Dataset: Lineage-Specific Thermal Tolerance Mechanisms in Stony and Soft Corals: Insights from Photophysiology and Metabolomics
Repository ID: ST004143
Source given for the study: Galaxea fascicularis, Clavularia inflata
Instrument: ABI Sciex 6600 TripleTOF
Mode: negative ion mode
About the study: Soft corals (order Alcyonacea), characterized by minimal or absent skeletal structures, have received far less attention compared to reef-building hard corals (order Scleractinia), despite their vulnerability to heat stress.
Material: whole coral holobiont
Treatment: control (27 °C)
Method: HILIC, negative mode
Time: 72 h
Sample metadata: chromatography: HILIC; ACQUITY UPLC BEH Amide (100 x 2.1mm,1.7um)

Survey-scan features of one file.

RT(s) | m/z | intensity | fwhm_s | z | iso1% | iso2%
361 | 633.0346 | 8.9e5 | 4 | 1 | 18 | 6
361 | 574.9925 | 6.5e5 | 7 | 1 | 17 | 5
361 | 715.0383 | 6.2e5 | 4 | 1 | 21 | 6
361 | 656.9957 | 6.0e5 | 6 | 1 | 19 | 6
361 | 345.0154 | 5.7e5 | 8 | 1 | 9 | -
361 | 738.9998 | 5.5e5 | 6 | 1 | 21 | 6
361 | 492.9891 | 4.7e5 | 8 | 1 | 14 | 4
361 | 821.0021 | 4.3e5 | 5 | 1 | 24 | 8
361 | 427.0177 | 3.6e5 | 7 | 1 | 11 | 3
361 | 903.0054 | 3.2e5 | 4 | 1 | 24 | 12
361 | 509.0206 | 2.9e5 | 7 | 1 | 12 | 3
361 | 797.0402 | 2.9e5 | 4 | 1 | 24 | -
361 | 614.9844 | 2.6e5 | 8 | 1 | 17 | 5
361 | 680.9569 | 2.4e5 | 7 | 1 | 17 | 4
361 | 844.9634 | 2.4e5 | 6 | 1 | 23 | 7
361 | 985.0089 | 2.0e5 | 4 | 1 | 24 | 8
361 | 1008.9697 | 1.8e5 | 4 | 1 | 28 | 8
361 | 879.0425 | 1.6e5 | 4 | 1 | 27 | 9
361 | 1090.9698 | 1.2e5 | 4 | 1 | 29 | 10
361 | 1032.9302 | 1.1e5 | 5 | 1 | 28 | 9
361 | 591.0229 | 1.1e5 | 6 | 1 | 13 | -
361 | 1067.0108 | 1.0e5 | 4 | 1 | 30 | 9
361 | 668.9762 | 9.7e4 | 4 | 1 | 17 | -
361 | 709.9776 | 9.7e4 | 4 | 1 | 12 | -
361 | 721.9566 | 9.5e4 | 6 | 1 | 14 | -
361 | 961.0472 | 8.2e4 | 4 | 1 | 29 | -
361 | 627.9737 | 8.0e4 | 5 | 1 | 5 | -
361 | 750.9801 | 7.9e4 | 4 | 1 | 10 | -
361 | 1114.9332 | 7.5e4 | 5 | 1 | 28 | -
361 | 1172.9729 | 6.6e4 | 4 | 1 | 28 | 14
361 | 856.9434 | 6.0e4 | 5 | 1 | 23 | -
361 | 1149.0160 | 5.9e4 | 4 | 1 | 27 | -
361 | 791.9809 | 5.6e4 | 4 | 1 | 14 | -
361 | 1043.0493 | 5.2e4 | 4 | 1 | 26 | -
361 | 897.9454 | 5.1e4 | 5 | - | - | -
361 | 606.9672 | 4.5e4 | 6 | - | - | -
361 | 909.9235 | 4.2e4 | 6 | - | - | -
361 | 991.9285 | 4.1e4 | 5 | 1 | 33 | -
361 | 1196.9340 | 4.0e4 | 5 | 1 | 29 | -
361 | 873.9828 | 3.5e4 | 4 | 1 | 16 | -
361 | 979.9477 | 3.5e4 | 4 | 1 | 32 | -
361 | 710.4791 | 3.4e4 | 4 | - | - | -
362 | 647.9710 | 5.4e4 | 6 | - | - | -
362 | 586.9737 | 4.5e4 | 6 | - | - | -
362 | 532.9815 | 1.9e5 | 9 | - | - | -
363 | 246.9812 | 2.4e5 | 11 | - | - | -
363 | 450.9784 | 1.5e5 | 11 | - | - | -
363 | 622.9122 | 4.2e4 | 4 | - | - | -
363 | 227.0644 | 3.5e4 | 6 | - | - | -
364 | 434.9473 | 7.4e4 | 4 | 1 | 10 | -
364 | 474.9394 | 3.8e4 | 3 | - | - | -
365 | 352.9447 | 6.5e4 | 4 | 1 | 6 | -
365 | 204.9705 | 5.8e4 | 5 | 1 | 3 | -
365 | 392.9372 | 3.7e4 | 4 | 1 | 8 | -
365 | 270.9419 | 5.5e4 | 4 | 1 | 5 | -
366 | 188.9392 | 5.1e4 | 5 | - | - | -
366 | 294.9032 | 3.4e4 | 4 | - | - | -
367 | 167.0434 | 3.4e4 | 7 | 1 | 7 | -
369 | 145.0618 | 9.3e4 | 15 | 1 | 7 | 1
370 | 865.2943 | 3.4e4 | 4 | 1 | 38 | 12
376 | 487.1774 | 6.0e4 | 8 | - | - | -
380 | 404.1036 | 3.4e4 | 5 | 1 | 16 | 3
381 | 146.0459 | 4.1e4 | 5 | 1 | 7 | -
385 | 617.3079 | 1.3e5 | 5 | 1 | 33 | 13
400 | 186.0406 | 4.9e4 | 3 | 1 | 10 | -
409 | 772.3376 | 8.7e4 | 2 | 1 | 39 | 11
411 | 96.9607 | 5.0e5 | 3 | - | - | -
411 | 194.9272 | 1.0e5 | 3 | 1 | 2 | 11
411 | 79.9575 | 3.4e4 | 3 | - | - | -
412 | 174.9372 | 3.4e4 | 6 | - | - | -
415 | 238.8923 | 8.0e5 | 3 | 1 | 0 | 2
430 | 870.5045 | 3.7e4 | 4 | 1 | 47 | 12
442 | 566.1568 | 8.8e4 | 6 | 1 | 22 | 6
470 | 515.1630 | 2.1e5 | 6 | 1 | 25 | 5
476 | 318.8578 | 6.1e4 | 3 | - | - | -
478 | 201.0258 | 5.0e4 | 218 | 1 | 21 | -
616 | 248.9742 | 9.9e5 | 35 | - | - | -
